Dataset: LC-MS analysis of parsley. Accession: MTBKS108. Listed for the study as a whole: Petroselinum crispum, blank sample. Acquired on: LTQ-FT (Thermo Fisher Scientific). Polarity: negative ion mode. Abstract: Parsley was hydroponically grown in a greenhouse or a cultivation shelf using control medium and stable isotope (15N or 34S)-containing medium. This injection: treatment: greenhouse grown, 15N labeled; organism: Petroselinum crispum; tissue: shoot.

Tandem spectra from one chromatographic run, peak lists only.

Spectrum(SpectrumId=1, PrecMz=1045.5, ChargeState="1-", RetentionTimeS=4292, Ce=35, mz=np.array([291.0, 309.1, 670.4, 819.8, 977.0, 980.9, 983.5, 987.6, 1009.1, 1027.4]), height=np.array([232, 1000, 232, 317, 535, 678, 637, 265, 199, 876]))

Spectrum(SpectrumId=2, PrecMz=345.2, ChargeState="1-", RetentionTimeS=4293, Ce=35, mz=np.array([113.2, 143.1, 158.9, 161.1, 183.1, 255.1, 281.1, 301.1, 326.5, 327.3]), height=np.array([80, 75, 52, 506, 1000, 50, 178, 370, 103, 487]))

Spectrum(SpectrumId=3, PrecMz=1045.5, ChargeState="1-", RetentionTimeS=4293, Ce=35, mz=np.array([309.2, 715.4, 916.4, 961.5, 962.2, 978.5, 986.1, 1014.4, 1027.7, 1028.4]), height=np.array([1000, 130, 106, 164, 310, 199, 124, 130, 232, 398]))

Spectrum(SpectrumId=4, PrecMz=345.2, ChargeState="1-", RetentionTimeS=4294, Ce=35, mz=np.array([257.2, 301.2, 303.3, 329.2]), height=np.array([41, 55, 1000, 31]))

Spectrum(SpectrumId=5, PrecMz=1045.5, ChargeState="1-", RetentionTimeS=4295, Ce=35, mz=np.array([308.3, 309.1, 473.4, 871.4, 977.1, 981.0, 983.4, 1001.3, 1027.4, 1033.7]), height=np.array([202, 1000, 148, 284, 296, 398, 150, 136, 476, 187]))

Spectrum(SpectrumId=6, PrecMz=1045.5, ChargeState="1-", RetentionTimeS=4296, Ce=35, mz=np.array([309.1, 715.4, 857.7, 878.4, 962.2, 978.3, 984.8, 986.4, 1002.6, 1028.3]), height=np.array([537, 280, 258, 349, 1000, 472, 212, 490, 327, 219]))

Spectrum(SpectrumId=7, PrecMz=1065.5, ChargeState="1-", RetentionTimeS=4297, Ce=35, mz=np.array([309.1, 859.6, 903.6, 960.9, 964.9, 995.0, 1003.3, 1016.7, 1029.3, 1047.4]), height=np.array([1000, 403, 321, 393, 389, 335, 865, 348, 727, 549]))

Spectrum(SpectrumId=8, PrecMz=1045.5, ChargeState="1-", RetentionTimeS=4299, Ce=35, mz=np.array([309.1, 714.6, 738.1, 864.2, 876.5, 958.8, 982.2, 984.5, 1028.1, 1028.9]), height=np.array([303, 92, 79, 71, 159, 155, 91, 176, 1000, 163]))

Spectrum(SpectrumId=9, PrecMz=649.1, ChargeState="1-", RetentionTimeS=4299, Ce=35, mz=np.array([257.0, 275.0, 473.5, 479.3, 515.5, 556.2, 591.3, 604.2, 606.2, 629.9]), height=np.array([45, 57, 87, 86, 61, 74, 95, 138, 1000, 61]))

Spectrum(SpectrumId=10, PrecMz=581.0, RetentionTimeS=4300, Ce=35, mz=np.array([169.0, 280.9, 319.1, 331.0, 381.2, 458.3, 536.0, 544.3, 549.1, 562.7]), height=np.array([370, 370, 277, 1000, 733, 510, 673, 439, 330, 509]))

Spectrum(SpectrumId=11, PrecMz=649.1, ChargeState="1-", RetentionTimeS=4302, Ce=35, mz=np.array([474.2, 514.6, 531.1, 564.3, 604.4, 605.4, 606.3, 612.2, 614.4, 632.0]), height=np.array([59, 56, 55, 99, 201, 144, 1000, 110, 101, 108]))

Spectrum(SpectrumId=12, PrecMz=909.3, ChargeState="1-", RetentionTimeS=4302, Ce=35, mz=np.array([699.1, 712.3, 713.5, 727.3, 733.3, 767.2, 824.8, 861.4, 873.3, 891.2]), height=np.array([134, 172, 322, 110, 129, 293, 41, 913, 60, 1000]))

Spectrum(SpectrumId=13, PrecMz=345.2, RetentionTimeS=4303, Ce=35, mz=np.array([113.1, 160.9, 183.0, 237.0, 281.1, 299.2, 301.0, 309.1, 326.2, 327.2]), height=np.array([123, 541, 1000, 63, 155, 111, 429, 124, 86, 847]))

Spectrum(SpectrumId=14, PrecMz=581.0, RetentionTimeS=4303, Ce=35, mz=np.array([269.1, 281.1, 318.6, 331.0, 381.1, 427.1, 501.5, 537.2, 544.3, 563.2]), height=np.array([548, 986, 437, 560, 1000, 332, 406, 375, 581, 533]))

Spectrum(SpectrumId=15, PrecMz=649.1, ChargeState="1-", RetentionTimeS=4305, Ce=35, mz=np.array([468.3, 561.2, 570.6, 587.5, 603.8, 604.5, 606.2, 620.1, 631.9, 635.2]), height=np.array([67, 57, 62, 78, 129, 405, 1000, 62, 60, 84]))

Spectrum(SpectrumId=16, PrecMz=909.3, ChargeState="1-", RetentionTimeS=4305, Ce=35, mz=np.array([699.2, 712.5, 713.4, 715.5, 727.3, 733.3, 767.2, 861.3, 873.3, 891.2]), height=np.array([57, 139, 619, 66, 199, 214, 348, 960, 136, 1000]))

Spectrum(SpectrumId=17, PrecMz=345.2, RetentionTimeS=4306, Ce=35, mz=np.array([112.9, 161.1, 183.0, 281.0, 285.3, 299.2, 300.7, 301.3, 309.3, 327.2]), height=np.array([150, 637, 1000, 138, 109, 82, 94, 328, 136, 586]))

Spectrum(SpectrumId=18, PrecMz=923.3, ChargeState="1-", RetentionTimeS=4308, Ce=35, mz=np.array([501.4, 567.2, 699.3, 727.3, 729.2, 747.2, 781.2, 875.1, 887.2, 905.1]), height=np.array([58, 140, 61, 458, 279, 390, 195, 527, 71, 1000]))

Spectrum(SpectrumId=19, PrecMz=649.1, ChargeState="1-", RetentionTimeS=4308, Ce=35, mz=np.array([243.3, 397.1, 589.2, 603.2, 605.2, 612.1, 630.9, 631.6]), height=np.array([31, 32, 42, 82, 1000, 34, 69, 46]))

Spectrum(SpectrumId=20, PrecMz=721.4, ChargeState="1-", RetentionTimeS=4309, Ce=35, mz=np.array([255.3, 397.2, 674.6, 675.3, 677.1]), height=np.array([48, 258, 128, 1000, 31]))

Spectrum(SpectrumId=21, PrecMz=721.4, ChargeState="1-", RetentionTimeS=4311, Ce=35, mz=np.array([255.4, 397.2, 674.6, 675.3]), height=np.array([49, 163, 79, 1000]))

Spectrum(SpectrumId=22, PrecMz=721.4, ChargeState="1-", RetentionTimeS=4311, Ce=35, mz=np.array([255.3, 397.1, 398.2, 415.1, 443.3, 465.5, 675.5, 676.2, 677.3, 703.5]), height=np.array([89, 163, 94, 46, 54, 33, 486, 1000, 39, 38]))

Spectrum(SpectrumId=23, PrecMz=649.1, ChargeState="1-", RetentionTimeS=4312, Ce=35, mz=np.array([605.2, 606.0]), height=np.array([1000, 31]))

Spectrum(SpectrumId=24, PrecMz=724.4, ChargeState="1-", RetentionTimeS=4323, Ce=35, mz=np.array([279.2, 393.2, 399.2, 400.2, 454.2, 464.2, 652.4, 666.5, 678.0, 705.0]), height=np.array([108, 221, 151, 195, 151, 121, 123, 173, 1000, 148]))

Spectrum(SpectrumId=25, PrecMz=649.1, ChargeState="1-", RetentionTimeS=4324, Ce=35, mz=np.array([589.3, 599.5, 605.1, 607.3, 613.1, 631.8]), height=np.array([35, 33, 1000, 42, 38, 38]))

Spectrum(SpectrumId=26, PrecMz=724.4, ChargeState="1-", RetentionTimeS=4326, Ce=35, mz=np.array([398.0, 399.2, 419.9, 463.9, 524.8, 620.4, 676.0, 678.2, 706.2, 711.3]), height=np.array([277, 214, 124, 289, 86, 91, 211, 1000, 83, 140]))

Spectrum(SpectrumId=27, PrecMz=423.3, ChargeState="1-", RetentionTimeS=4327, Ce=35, mz=np.array([255.2]), height=np.array([1000]))

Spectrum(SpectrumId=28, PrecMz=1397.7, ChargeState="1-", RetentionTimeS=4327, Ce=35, mz=np.array([652.8, 1353.0]), height=np.array([786, 1000]))

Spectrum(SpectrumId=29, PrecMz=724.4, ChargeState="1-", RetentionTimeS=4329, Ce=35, mz=np.array([279.5, 398.2, 447.0, 575.3, 616.6, 660.2, 676.0, 678.2, 680.1, 704.8]), height=np.array([75, 63, 63, 63, 66, 108, 110, 1000, 119, 121]))

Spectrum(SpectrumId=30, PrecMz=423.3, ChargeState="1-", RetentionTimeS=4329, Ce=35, mz=np.array([255.2]), height=np.array([1000]))

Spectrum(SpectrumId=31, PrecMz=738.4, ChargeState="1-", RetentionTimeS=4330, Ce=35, mz=np.array([401.2, 402.3, 444.0, 567.3, 605.8, 630.9, 650.0, 678.4, 694.0, 696.5]), height=np.array([649, 1000, 197, 117, 89, 212, 97, 193, 136, 224]))

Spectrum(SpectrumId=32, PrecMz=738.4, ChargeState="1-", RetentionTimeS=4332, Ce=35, mz=np.array([401.2, 402.2, 444.2, 488.4, 606.1, 631.0, 649.9, 677.4, 678.3, 696.2]), height=np.array([677, 1000, 80, 117, 134, 83, 69, 147, 78, 543]))

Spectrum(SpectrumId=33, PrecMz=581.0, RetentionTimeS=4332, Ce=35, mz=np.array([269.1, 280.9, 319.1, 331.2, 369.8, 381.0, 484.2, 496.9, 537.5, 548.8]), height=np.array([679, 566, 531, 589, 469, 1000, 643, 425, 553, 499]))

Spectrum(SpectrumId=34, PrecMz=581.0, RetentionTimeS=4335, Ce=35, mz=np.array([281.0, 319.0, 331.1, 381.1, 416.8, 431.1, 518.6, 544.2, 545.4, 562.8]), height=np.array([1000, 385, 383, 585, 192, 188, 193, 250, 223, 191]))

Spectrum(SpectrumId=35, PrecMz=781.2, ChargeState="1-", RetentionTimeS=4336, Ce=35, mz=np.array([660.5, 667.2, 701.7, 713.2, 735.4, 737.0, 737.6, 739.7, 762.9, 763.5]), height=np.array([154, 153, 156, 128, 129, 1000, 230, 141, 711, 819]))

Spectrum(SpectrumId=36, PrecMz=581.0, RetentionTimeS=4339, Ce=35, mz=np.array([169.0, 269.1, 281.2, 319.1, 331.2, 381.1, 506.8, 511.2, 521.5, 562.8]), height=np.array([429, 252, 821, 407, 657, 1000, 250, 418, 486, 322]))

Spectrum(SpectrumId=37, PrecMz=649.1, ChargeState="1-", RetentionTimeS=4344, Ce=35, mz=np.array([550.3, 602.9, 605.2, 606.9]), height=np.array([35, 30, 1000, 33]))

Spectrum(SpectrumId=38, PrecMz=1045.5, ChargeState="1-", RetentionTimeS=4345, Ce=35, mz=np.array([291.3, 309.2, 721.6, 769.9, 922.9, 960.9, 981.0, 985.6, 1008.5, 1027.1]), height=np.array([92, 1000, 73, 103, 104, 98, 358, 115, 155, 679]))

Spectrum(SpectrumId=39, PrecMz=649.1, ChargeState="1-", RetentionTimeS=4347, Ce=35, mz=np.array([421.1, 425.3, 469.5, 487.5, 604.6, 605.3, 626.8, 631.3]), height=np.array([58, 36, 32, 44, 50, 1000, 36, 32]))

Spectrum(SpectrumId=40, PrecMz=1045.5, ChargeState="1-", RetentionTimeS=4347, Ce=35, mz=np.array([309.1, 765.2, 887.6, 946.9, 949.4, 965.5, 981.0, 986.0, 1000.8, 1027.1]), height=np.array([1000, 150, 90, 101, 116, 86, 657, 82, 102, 518]))

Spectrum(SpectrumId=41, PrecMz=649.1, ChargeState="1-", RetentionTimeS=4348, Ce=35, mz=np.array([251.1, 519.0, 529.8, 533.1, 591.1, 604.2, 605.1, 606.4, 620.2, 631.7]), height=np.array([57, 54, 62, 75, 66, 209, 142, 1000, 55, 102]))

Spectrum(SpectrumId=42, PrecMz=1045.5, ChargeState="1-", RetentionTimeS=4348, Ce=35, mz=np.array([309.2, 509.1, 818.2, 902.7, 982.0, 986.7, 1009.4, 1028.5, 1039.9]), height=np.array([1000, 192, 126, 376, 550, 153, 163, 570, 153]))

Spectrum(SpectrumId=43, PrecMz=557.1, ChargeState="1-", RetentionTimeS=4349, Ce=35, mz=np.array([469.1, 493.2, 511.0, 513.1, 539.5]), height=np.array([34, 40, 38, 1000, 45]))

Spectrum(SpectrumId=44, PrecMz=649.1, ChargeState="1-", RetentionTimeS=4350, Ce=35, mz=np.array([519.3, 603.3, 605.1]), height=np.array([32, 35, 1000]))

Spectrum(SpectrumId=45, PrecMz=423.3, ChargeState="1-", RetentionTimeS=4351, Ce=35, mz=np.array([255.2]), height=np.array([1000]))

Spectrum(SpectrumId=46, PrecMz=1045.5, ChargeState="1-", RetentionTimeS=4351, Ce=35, mz=np.array([308.2, 309.1, 687.2, 806.7, 837.1, 888.7, 924.1, 943.3, 980.9, 1027.5]), height=np.array([307, 1000, 150, 250, 96, 228, 96, 144, 208, 300]))

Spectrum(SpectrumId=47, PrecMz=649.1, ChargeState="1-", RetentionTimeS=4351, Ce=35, mz=np.array([387.5, 469.4, 515.8, 567.5, 577.7, 604.5, 606.1, 612.4, 631.4, 632.3]), height=np.array([93, 83, 111, 116, 140, 401, 1000, 81, 150, 91]))

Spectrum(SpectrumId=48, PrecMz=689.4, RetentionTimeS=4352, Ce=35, mz=np.array([269.2, 359.2, 471.0, 581.0, 605.0, 605.9, 643.4, 645.3, 647.2, 653.5]), height=np.array([72, 73, 101, 1000, 274, 103, 102, 190, 109, 80]))

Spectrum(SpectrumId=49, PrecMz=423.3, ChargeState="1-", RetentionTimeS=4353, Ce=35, mz=np.array([255.2]), height=np.array([1000]))

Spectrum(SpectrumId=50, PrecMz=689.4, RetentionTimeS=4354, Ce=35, mz=np.array([455.2, 471.4, 581.0, 582.1, 601.1, 605.0, 627.4, 642.9, 645.2, 657.3]), height=np.array([137, 156, 979, 179, 202, 1000, 141, 313, 439, 305]))

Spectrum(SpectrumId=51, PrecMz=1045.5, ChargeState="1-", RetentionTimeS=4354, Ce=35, mz=np.array([309.2, 310.1, 521.4, 882.0, 981.1, 984.1, 986.5, 999.9, 1018.7, 1028.0]), height=np.array([1000, 518, 277, 289, 223, 387, 515, 542, 368, 209]))

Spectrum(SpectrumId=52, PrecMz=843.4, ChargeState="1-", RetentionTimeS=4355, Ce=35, mz=np.array([247.3, 265.0, 291.2, 357.3, 375.0, 593.4, 611.4, 777.1, 777.7, 824.9]), height=np.array([83, 172, 97, 115, 95, 284, 1000, 165, 194, 93]))

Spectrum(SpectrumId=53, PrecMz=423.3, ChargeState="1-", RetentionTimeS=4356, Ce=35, mz=np.array([255.3]), height=np.array([1000]))

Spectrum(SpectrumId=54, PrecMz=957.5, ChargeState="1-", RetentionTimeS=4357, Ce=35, mz=np.array([309.1, 327.3, 545.3, 563.4, 825.3, 851.4, 869.4, 895.6, 913.5, 939.4]), height=np.array([122, 302, 225, 68, 111, 657, 1000, 56, 315, 830]))

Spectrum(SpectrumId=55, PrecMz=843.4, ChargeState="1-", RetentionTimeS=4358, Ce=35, mz=np.array([249.3, 265.3, 281.2, 357.2, 375.2, 593.3, 611.4, 681.4, 759.3, 777.4]), height=np.array([78, 210, 45, 44, 140, 420, 1000, 102, 100, 206]))

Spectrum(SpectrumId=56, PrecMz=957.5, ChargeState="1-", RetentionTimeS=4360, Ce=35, mz=np.array([309.2, 327.3, 545.2, 563.4, 825.1, 851.4, 869.5, 895.5, 913.3, 939.3]), height=np.array([153, 408, 185, 106, 78, 984, 1000, 130, 309, 899]))

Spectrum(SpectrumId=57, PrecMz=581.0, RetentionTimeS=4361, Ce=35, mz=np.array([268.9, 280.8, 319.2, 331.2, 381.2, 533.9, 537.3, 542.3, 562.3, 563.3]), height=np.array([385, 969, 397, 1000, 815, 563, 278, 282, 406, 468]))

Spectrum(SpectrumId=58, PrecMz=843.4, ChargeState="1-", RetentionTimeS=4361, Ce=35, mz=np.array([265.2, 357.2, 375.2, 593.5, 610.6, 611.3, 711.3, 759.6, 777.3, 825.5]), height=np.array([312, 164, 201, 782, 284, 1000, 157, 314, 549, 296]))

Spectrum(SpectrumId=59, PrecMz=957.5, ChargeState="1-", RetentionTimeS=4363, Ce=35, mz=np.array([309.3, 327.2, 545.3, 825.6, 837.5, 851.5, 869.4, 895.5, 913.3, 939.4]), height=np.array([167, 358, 195, 153, 110, 715, 1000, 142, 267, 874]))

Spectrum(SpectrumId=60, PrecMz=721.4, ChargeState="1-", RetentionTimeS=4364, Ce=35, mz=np.array([255.2, 397.1, 415.1, 465.3, 659.7, 675.1, 683.1, 689.1, 703.4, 704.1]), height=np.array([317, 471, 65, 70, 77, 1000, 68, 166, 180, 87]))

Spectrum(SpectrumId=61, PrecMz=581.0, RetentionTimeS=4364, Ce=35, mz=np.array([169.0, 281.1, 319.0, 331.1, 381.2, 517.0, 534.2, 535.1, 536.9, 562.6]), height=np.array([204, 1000, 176, 999, 869, 189, 325, 205, 311, 185]))

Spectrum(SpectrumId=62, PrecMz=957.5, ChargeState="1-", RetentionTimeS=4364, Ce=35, mz=np.array([309.2, 327.1, 678.2, 796.4, 852.4, 870.0, 870.6, 896.1, 914.5, 940.4]), height=np.array([74, 286, 78, 82, 310, 88, 1000, 95, 158, 742]))

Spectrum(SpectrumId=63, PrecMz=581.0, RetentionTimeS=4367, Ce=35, mz=np.array([219.0, 281.0, 331.2, 349.2, 381.1, 431.0, 489.2, 534.4, 562.3, 563.3]), height=np.array([184, 1000, 696, 213, 292, 227, 204, 438, 319, 293]))

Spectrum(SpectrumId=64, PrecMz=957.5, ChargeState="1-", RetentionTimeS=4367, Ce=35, mz=np.array([309.2, 327.3, 328.3, 545.3, 546.4, 684.0, 852.4, 870.5, 914.6, 940.4]), height=np.array([147, 352, 210, 141, 152, 98, 804, 895, 286, 1000]))

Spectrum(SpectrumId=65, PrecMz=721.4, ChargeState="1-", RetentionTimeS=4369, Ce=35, mz=np.array([255.2, 391.3, 397.3, 415.4, 564.3, 605.4, 675.1, 677.2, 685.5, 703.0]), height=np.array([163, 109, 176, 72, 99, 106, 1000, 90, 65, 123]))

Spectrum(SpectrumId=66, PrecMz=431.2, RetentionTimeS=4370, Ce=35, mz=np.array([200.8, 269.1, 281.0, 370.4, 371.2, 385.0, 386.7, 395.2, 402.9, 413.3]), height=np.array([89, 1000, 197, 82, 101, 157, 105, 106, 114, 334]))

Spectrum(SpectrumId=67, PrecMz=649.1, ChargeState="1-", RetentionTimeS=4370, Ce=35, mz=np.array([323.6, 395.1, 542.4, 574.4, 582.3, 586.5, 604.4, 606.2, 614.1, 631.9]), height=np.array([79, 65, 61, 94, 56, 58, 445, 1000, 97, 90]))

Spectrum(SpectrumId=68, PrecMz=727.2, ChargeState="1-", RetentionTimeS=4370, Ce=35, mz=np.array([325.0, 519.3, 533.3, 551.1, 552.4, 663.0, 683.4, 708.5, 709.3, 712.4]), height=np.array([61, 184, 50, 1000, 46, 39, 33, 79, 69, 36]))

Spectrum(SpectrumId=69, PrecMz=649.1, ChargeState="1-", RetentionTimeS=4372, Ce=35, mz=np.array([605.1, 612.7, 631.0]), height=np.array([1000, 38, 83]))

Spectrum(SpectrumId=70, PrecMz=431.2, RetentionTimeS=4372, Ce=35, mz=np.array([169.0, 268.5, 269.1, 281.1, 347.1, 385.3, 386.8, 412.5, 413.2, 416.4]), height=np.array([163, 260, 1000, 117, 115, 305, 132, 146, 333, 108]))

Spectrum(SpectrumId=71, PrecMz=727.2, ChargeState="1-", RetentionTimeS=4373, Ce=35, mz=np.array([325.3, 501.5, 519.1, 535.2, 551.2, 552.2, 565.2, 662.4, 680.8, 712.3]), height=np.array([91, 66, 96, 67, 1000, 79, 100, 42, 56, 62]))

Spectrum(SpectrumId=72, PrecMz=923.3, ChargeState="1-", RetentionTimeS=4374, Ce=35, mz=np.array([371.1, 377.2, 489.5, 548.8, 727.2, 747.3, 781.4, 875.3, 887.3, 905.3]), height=np.array([84, 60, 65, 61, 265, 464, 174, 426, 116, 1000]))

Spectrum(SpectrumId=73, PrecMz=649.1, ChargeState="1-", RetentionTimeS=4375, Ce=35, mz=np.array([602.8, 605.3, 613.0, 630.7]), height=np.array([60, 1000, 32, 35]))

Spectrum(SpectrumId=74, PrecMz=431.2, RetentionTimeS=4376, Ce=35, mz=np.array([193.0, 268.0, 269.1, 281.0, 283.3, 384.9, 385.9, 388.5, 413.4, 414.2]), height=np.array([108, 164, 1000, 162, 81, 326, 143, 98, 110, 77]))

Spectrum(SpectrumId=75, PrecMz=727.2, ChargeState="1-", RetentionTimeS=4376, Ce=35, mz=np.array([454.5, 519.2, 533.2, 551.2, 671.5, 699.2, 708.2, 709.9, 712.2, 713.5]), height=np.array([63, 312, 76, 1000, 69, 141, 86, 92, 134, 88]))

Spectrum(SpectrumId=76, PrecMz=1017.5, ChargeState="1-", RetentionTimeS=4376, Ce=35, mz=np.array([291.2, 308.0, 309.1, 381.2, 465.5, 943.6, 955.6, 957.3, 995.2, 999.2]), height=np.array([446, 746, 1000, 230, 236, 185, 358, 181, 378, 359]))

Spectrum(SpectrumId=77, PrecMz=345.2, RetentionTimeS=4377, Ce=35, mz=np.array([101.0, 113.0, 160.9, 183.1, 269.0, 280.9, 283.2, 285.2, 301.1, 327.3]), height=np.array([69, 67, 561, 1000, 70, 202, 86, 78, 278, 907]))

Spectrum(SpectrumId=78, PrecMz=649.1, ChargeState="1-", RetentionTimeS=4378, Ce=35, mz=np.array([599.3, 605.3, 613.7, 631.4]), height=np.array([52, 1000, 40, 90]))

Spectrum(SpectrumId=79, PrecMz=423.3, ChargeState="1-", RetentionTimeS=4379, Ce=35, mz=np.array([255.3]), height=np.array([1000]))

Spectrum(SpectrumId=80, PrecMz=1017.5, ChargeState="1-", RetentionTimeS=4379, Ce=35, mz=np.array([309.1, 481.4, 563.3, 685.5, 829.4, 841.8, 887.6, 955.6, 999.3]), height=np.array([1000, 61, 125, 32, 74, 237, 68, 210, 158]))

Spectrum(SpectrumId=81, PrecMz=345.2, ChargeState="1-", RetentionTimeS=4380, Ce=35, mz=np.array([146.9, 161.0, 183.1, 253.2, 281.0, 284.9, 301.1, 308.9, 326.4, 327.3]), height=np.array([65, 567, 1000, 75, 127, 113, 312, 67, 130, 371]))

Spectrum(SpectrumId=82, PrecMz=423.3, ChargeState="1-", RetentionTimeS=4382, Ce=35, mz=np.array([255.3]), height=np.array([1000]))

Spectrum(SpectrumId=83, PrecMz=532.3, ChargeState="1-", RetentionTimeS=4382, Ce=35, mz=np.array([249.2, 250.2, 253.2, 254.1, 486.0, 496.1, 497.0, 514.1]), height=np.array([281, 505, 108, 71, 1000, 93, 32, 43]))

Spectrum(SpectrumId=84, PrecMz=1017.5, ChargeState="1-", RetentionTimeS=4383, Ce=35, mz=np.array([308.3, 309.1, 509.1, 811.3, 875.3, 898.5, 957.2, 980.9, 983.4, 999.2]), height=np.array([181, 1000, 170, 84, 73, 147, 153, 84, 205, 458]))

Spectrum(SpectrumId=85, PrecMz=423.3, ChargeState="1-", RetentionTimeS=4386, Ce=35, mz=np.array([255.3]), height=np.array([1000]))

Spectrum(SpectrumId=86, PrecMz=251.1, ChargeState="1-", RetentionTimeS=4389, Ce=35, mz=np.array([150.9, 205.2, 206.2, 207.1, 208.1, 222.2, 223.1, 232.3, 233.3, 251.1]), height=np.array([9, 25, 150, 112, 59, 35, 60, 46, 35, 1000]))

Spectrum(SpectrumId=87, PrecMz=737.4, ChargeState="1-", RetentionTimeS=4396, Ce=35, mz=np.array([251.1, 269.1, 381.9, 485.3, 602.4, 605.0, 669.1, 693.6, 695.0, 719.2]), height=np.array([1000, 74, 78, 63, 57, 108, 66, 55, 53, 127]))

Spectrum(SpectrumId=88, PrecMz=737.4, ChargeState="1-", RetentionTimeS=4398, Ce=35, mz=np.array([251.2, 605.4, 647.4, 671.3, 677.2]), height=np.array([1000, 40, 32, 41, 149]))

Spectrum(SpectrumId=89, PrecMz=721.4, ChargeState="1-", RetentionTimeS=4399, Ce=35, mz=np.array([397.3, 469.2, 675.1]), height=np.array([188, 34, 1000]))

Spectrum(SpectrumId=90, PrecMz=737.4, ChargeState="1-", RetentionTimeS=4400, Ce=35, mz=np.array([251.0, 252.1, 537.1, 596.5, 678.4, 692.1, 694.3, 700.2, 701.9, 720.3]), height=np.array([1000, 437, 86, 92, 228, 131, 224, 173, 206, 244]))

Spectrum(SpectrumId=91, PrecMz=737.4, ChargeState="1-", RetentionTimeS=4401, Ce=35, mz=np.array([251.2, 473.3, 491.1, 653.1, 677.2, 695.3, 719.3]), height=np.array([1000, 50, 32, 33, 53, 49, 70]))

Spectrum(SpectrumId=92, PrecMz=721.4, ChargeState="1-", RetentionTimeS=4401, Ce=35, mz=np.array([397.1, 415.3, 675.2]), height=np.array([185, 53, 1000]))

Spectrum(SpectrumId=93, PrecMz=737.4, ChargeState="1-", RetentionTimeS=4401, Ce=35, mz=np.array([251.1, 252.2, 451.3, 474.1, 486.3, 630.9, 693.7, 696.2, 697.3, 714.6]), height=np.array([1000, 652, 138, 115, 151, 352, 438, 119, 212, 381]))

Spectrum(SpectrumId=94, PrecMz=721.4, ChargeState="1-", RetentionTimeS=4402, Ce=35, mz=np.array([255.5, 397.1, 398.1, 469.4, 470.4, 625.3, 657.3, 675.2, 676.2, 703.4]), height=np.array([136, 169, 142, 87, 66, 34, 50, 242, 1000, 56]))

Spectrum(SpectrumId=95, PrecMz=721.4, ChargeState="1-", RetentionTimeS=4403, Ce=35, mz=np.array([397.2, 415.2, 675.1]), height=np.array([149, 44, 1000]))

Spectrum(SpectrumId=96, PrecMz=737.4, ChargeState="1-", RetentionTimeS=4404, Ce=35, mz=np.array([251.1, 252.1, 279.5, 401.1, 402.5, 553.4, 555.5, 604.2, 693.6, 720.1]), height=np.array([1000, 557, 134, 129, 83, 102, 150, 126, 133, 164]))

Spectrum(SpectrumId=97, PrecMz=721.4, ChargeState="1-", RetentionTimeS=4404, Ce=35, mz=np.array([255.4, 391.3, 397.2, 469.6, 470.3, 675.2, 676.1]), height=np.array([85, 34, 101, 66, 49, 278, 1000]))

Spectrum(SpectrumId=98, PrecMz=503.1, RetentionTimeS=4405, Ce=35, mz=np.array([251.3, 285.2, 299.1, 307.4, 441.4, 456.8, 459.3, 466.4, 485.3, 488.2]), height=np.array([1000, 233, 216, 285, 776, 416, 389, 312, 961, 434]))

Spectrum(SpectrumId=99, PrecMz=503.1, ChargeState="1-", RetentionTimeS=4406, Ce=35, mz=np.array([251.2, 299.0, 323.1, 418.1, 441.4, 445.4, 457.2, 459.2, 475.3, 485.2]), height=np.array([1000, 266, 797, 213, 262, 279, 360, 262, 245, 578]))

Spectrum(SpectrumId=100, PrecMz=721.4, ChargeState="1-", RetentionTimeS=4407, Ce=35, mz=np.array([255.3, 390.9, 397.2, 398.2, 469.8, 676.0]), height=np.array([109, 71, 135, 34, 52, 1000]))
